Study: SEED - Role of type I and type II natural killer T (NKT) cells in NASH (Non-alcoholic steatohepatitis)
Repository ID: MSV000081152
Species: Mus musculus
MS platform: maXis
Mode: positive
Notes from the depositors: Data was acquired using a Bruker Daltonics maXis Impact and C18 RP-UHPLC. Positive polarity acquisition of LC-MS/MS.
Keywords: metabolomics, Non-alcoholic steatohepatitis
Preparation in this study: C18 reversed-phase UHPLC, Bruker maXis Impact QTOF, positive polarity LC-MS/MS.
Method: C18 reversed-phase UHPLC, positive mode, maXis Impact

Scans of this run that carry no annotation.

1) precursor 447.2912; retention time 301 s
large, 50-100%: [447.2942]
medium, 10-50%: [445.2755]
small, 0-10%: [351.1105]

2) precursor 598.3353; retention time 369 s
large, 50-100%: [162.0555; 190.0503; 208.0612]
medium, 10-50%: [163.0587; 337.2547; 355.2660; 356.2654; 462.2621; 511.3093; 529.3175; 547.3288; 575.3218; 577.3408]
small, 0-10%: [531.3245]

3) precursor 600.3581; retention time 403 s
large, 50-100%: [577.3415]
medium, 10-50%: [578.3463; 595.3514; 596.3527]
small, 0-10%: [559.3253; 565.3040; 575.3312; 579.3499; 597.3627]

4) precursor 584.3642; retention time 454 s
large, 50-100%: [561.3468]
medium, 10-50%: [562.3482; 563.3531; 579.3580; 580.3594]
small, 0-10%: [279.2314; 507.3782; 513.2883; 531.3026; 543.3376; 544.3336; 559.2966; 564.3521; 581.3644]

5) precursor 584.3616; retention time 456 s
large, 50-100%: [561.3458]
medium, 10-50%: [562.3526; 579.3584; 580.3591]
small, 0-10%: [95.0845; 261.2188; 279.2303; 513.2871; 531.2988; 543.3342; 559.2990; 563.3461; 564.3797; 581.3569]

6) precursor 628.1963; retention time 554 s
large, 50-100%: [223.0633; 299.0616; 355.0699]
medium, 10-50%: [167.0558; 225.0448; 281.0522; 285.0096; 297.0816; 300.0602; 356.0698; 357.0699; 359.0266; 371.1022; 429.0887]

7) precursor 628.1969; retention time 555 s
large, 50-100%: [223.0633; 355.0693]
medium, 10-50%: [224.0632; 225.0444; 281.0510; 285.0091; 286.0076; 299.0620; 300.0627; 356.0702; 357.0686; 359.0291; 371.0998]
small, 0-10%: [360.0306]

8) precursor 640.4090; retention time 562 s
large, 50-100%: [640.4135]
medium, 10-50%: [87.0468]
small, 0-10%: [390.8587]

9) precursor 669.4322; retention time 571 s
large, 50-100%: [669.4345]
medium, 10-50%: [87.0463]
small, 0-10%: [200.1207; 203.1308; 475.2737; 646.4319; 646.9174]

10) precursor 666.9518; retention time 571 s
large, 50-100%: [87.0456]
medium, 10-50%: [203.1280; 646.4374; 646.9373]

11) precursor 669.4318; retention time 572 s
large, 50-100%: [669.4313]
small, 0-10%: [87.0438; 646.4230; 646.9332]

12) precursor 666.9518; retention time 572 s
large, 50-100%: [87.0442]
medium, 10-50%: [117.0914; 646.4240]

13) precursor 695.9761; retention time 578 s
large, 50-100%: [87.0460; 203.1298]
medium, 10-50%: [675.9537]

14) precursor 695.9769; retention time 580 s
large, 50-100%: [87.0459]
medium, 10-50%: [145.0889; 203.1280; 675.4580; 675.9473]

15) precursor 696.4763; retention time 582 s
large, 50-100%: [87.0465]
medium, 10-50%: [203.1291]

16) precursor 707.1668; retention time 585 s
large, 50-100%: [707.1674]
medium, 10-50%: [223.0651; 299.0605; 355.0722; 356.0699; 357.0632]
small, 0-10%: [224.0653; 225.0420; 285.0111; 301.0609; 358.0680; 360.0301; 361.0290; 373.1005]

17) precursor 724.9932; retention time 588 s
large, 50-100%: [87.0462]
medium, 10-50%: [200.1196; 203.1291; 417.2543; 704.4719]

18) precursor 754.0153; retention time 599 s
large, 50-100%: [87.0456]
medium, 10-50%: [117.0915; 175.1360; 203.1259; 417.2450; 733.4792; 733.9977; 734.4969; 751.4689; 751.5056]

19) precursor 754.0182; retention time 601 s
large, 50-100%: [87.0463]
medium, 10-50%: [88.0497; 117.0922; 200.1225; 203.1284; 233.1734; 733.4957; 733.9991; 751.4802]

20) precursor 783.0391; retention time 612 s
large, 50-100%: [87.0471; 781.1885]
medium, 10-50%: [117.0924; 200.1199; 203.1265; 223.0658; 300.0650; 355.0741; 356.0725; 357.0669; 475.2815; 762.5049]

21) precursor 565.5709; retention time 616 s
large, 50-100%: [282.2794; 310.3112]
medium, 10-50%: [226.9527; 281.2940; 283.2824; 299.3045; 309.3242; 311.3150; 327.3374; 563.3741; 565.5662]
small, 0-10%: [158.9632; 300.3128; 328.3419]

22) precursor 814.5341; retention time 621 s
large, 50-100%: [814.5365]
medium, 10-50%: [87.0459]
small, 0-10%: [81.0338; 145.0856; 200.1204; 203.1273; 229.1415; 319.2086; 475.2912; 812.0582]

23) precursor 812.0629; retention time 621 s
large, 50-100%: [87.0456]
medium, 10-50%: [200.1241; 203.1272; 261.1678; 309.2841; 319.2071; 341.1966]

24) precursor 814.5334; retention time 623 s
large, 50-100%: [814.5353]
medium, 10-50%: [87.0452]
small, 0-10%: [200.1222; 203.1277; 261.1722; 649.4245]

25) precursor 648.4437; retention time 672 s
large, 50-100%: [648.4447]
small, 0-10%: [87.0459; 90.9786; 117.0928; 157.1022; 158.9633; 175.0372; 175.1339; 226.9559; 447.2908; 505.3383; 621.4149; 646.4323; 646.9279]

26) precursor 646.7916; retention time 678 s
large, 50-100%: [158.9636; 226.9507; 389.2470; 438.2929; 447.2944; 467.3127]
medium, 10-50%: [90.9782; 157.1223; 438.7922; 505.3385; 506.3393; 554.3716; 563.3787; 621.4141]

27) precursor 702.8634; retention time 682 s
large, 50-100%: [226.9521]
medium, 10-50%: [90.9779; 158.9650]
small, 0-10%: [227.9556; 298.9716; 699.9485]

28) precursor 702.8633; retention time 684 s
large, 50-100%: [226.9514]
medium, 10-50%: [158.9648; 362.9269]
small, 0-10%: [216.9209; 294.9397; 699.4563]

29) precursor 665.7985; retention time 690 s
large, 50-100%: [226.9515]
medium, 10-50%: [158.9635; 175.1330; 409.2641; 447.2901; 663.4417]
small, 0-10%: [90.9780; 115.0761; 117.0923; 175.0340; 389.2530; 417.2389; 651.7778]

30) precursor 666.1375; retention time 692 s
large, 50-100%: [226.9518]
medium, 10-50%: [90.9782; 158.9638; 203.1282; 438.3023; 447.2962; 563.3773; 663.4341]
small, 0-10%: [313.1906; 351.2199; 362.9257; 458.3010; 496.3357; 505.3316]

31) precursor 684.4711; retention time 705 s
large, 50-100%: [87.0472; 226.9521]
medium, 10-50%: [175.0336; 671.1140]

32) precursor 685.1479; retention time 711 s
large, 50-100%: [90.9787; 158.9643; 226.9530; 380.2493; 409.2634; 438.2867; 505.3385; 679.4479]
medium, 10-50%: [87.0433; 216.9249; 313.1982; 467.3099; 467.8108; 563.3731]

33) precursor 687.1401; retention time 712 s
large, 50-100%: [687.1382]
small, 0-10%: [99.0808; 157.1041; 158.9652; 226.9519; 380.2434; 389.2477; 409.2665; 447.2921; 467.3099; 496.3297; 505.3308; 563.3743; 685.4401]

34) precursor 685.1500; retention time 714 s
large, 50-100%: [87.0453; 117.0914; 158.9652; 226.9525; 380.7483; 389.2537; 447.2972; 467.3087; 505.3296; 563.3807; 679.4566]
medium, 10-50%: [175.1331; 438.2889; 467.8100]

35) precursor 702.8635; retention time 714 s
large, 50-100%: [226.9522]
medium, 10-50%: [158.9642; 298.9733; 362.9252]
small, 0-10%: [90.9792; 225.0455; 227.9553; 294.9382; 699.4536; 699.9522]

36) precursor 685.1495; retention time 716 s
large, 50-100%: [226.9546; 331.2108; 371.2405; 438.2864; 505.3394; 563.3778; 679.4559]
medium, 10-50%: [158.9651; 175.1317; 389.2523; 409.2686; 447.2949; 496.3311; 506.3345]

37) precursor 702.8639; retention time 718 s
large, 50-100%: [226.9516]
medium, 10-50%: [158.9636]
small, 0-10%: [87.0468; 90.9795; 227.9567; 265.9636; 294.9371; 362.9244; 430.9075; 699.4501]

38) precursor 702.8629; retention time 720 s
large, 50-100%: [226.9507]
medium, 10-50%: [90.9781; 158.9639]
small, 0-10%: [87.0462; 216.9218; 294.9366; 362.9258; 699.4561]
